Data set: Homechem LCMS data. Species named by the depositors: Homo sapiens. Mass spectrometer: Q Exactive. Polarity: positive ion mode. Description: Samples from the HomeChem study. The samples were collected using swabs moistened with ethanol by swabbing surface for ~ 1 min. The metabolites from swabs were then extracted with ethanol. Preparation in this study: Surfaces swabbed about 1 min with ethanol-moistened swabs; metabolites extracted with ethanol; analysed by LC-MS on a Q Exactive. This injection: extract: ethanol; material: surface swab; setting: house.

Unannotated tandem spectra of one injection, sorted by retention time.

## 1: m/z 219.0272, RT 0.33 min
84.960: 32 | 98.976: 74 | 100.991: 57 | 116.986: 28 |
129.003: 89 | 143.019: 27 | 146.997: 44 | 147.014: 100 |
159.014: 33 | 165.007: 62

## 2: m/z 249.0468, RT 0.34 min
119.019: 16 | 129.003: 69 | 143.019: 50 | 147.014: 100 |
155.019: 40 | 159.014: 27 | 161.030: 27 | 173.030: 35 |
189.025: 52 | 249.046: 44

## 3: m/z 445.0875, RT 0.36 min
98.975: 26 | 144.981: 25 | 158.997: 98 | 170.997: 69 |
177.007: 53 | 189.007: 65 | 219.018: 100 | 249.028: 31 |
265.024: 37 | 279.039: 59

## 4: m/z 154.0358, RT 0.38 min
100.024: 7 | 110.060: 9 | 113.008: 15 | 118.035: 2 |
131.019: 100 | 136.024: 5 | 136.076: 3 | 149.030: 21 |
154.035: 48

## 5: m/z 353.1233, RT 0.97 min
185.042: 4 | 259.995: 4 | 353.122: 100

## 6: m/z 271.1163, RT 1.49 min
92.069: 5 | 99.044: 7 | 125.060: 11 | 142.966: 5 |
151.039: 15 | 179.071: 7 | 253.106: 11 | 271.117: 100

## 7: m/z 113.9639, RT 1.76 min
90.948: 100 | 91.057: 2 | 108.958: 20 | 113.964: 40

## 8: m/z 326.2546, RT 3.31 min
81.070: 85 | 95.086: 77 | 97.065: 87 | 99.044: 76 |
107.086: 79 | 109.101: 86 | 121.101: 80 | 123.081: 73 |
251.201: 71 | 308.192: 100

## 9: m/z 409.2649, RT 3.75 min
81.070: 55 | 93.070: 71 | 95.049: 68 | 99.044: 74 |
107.086: 79 | 109.065: 68 | 123.080: 84 | 125.096: 100 |
149.097: 58 | 391.208: 66

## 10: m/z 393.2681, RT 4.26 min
93.070: 44 | 99.044: 47 | 107.086: 59 | 109.065: 50 |
121.101: 52 | 123.081: 54 | 125.096: 62 | 127.112: 49 |
163.112: 50 | 393.265: 100

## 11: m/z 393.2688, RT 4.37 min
93.070: 27 | 99.044: 32 | 107.086: 31 | 109.065: 28 |
123.080: 31 | 125.096: 35 | 127.112: 26 | 135.081: 26 |
205.123: 29 | 393.264: 100
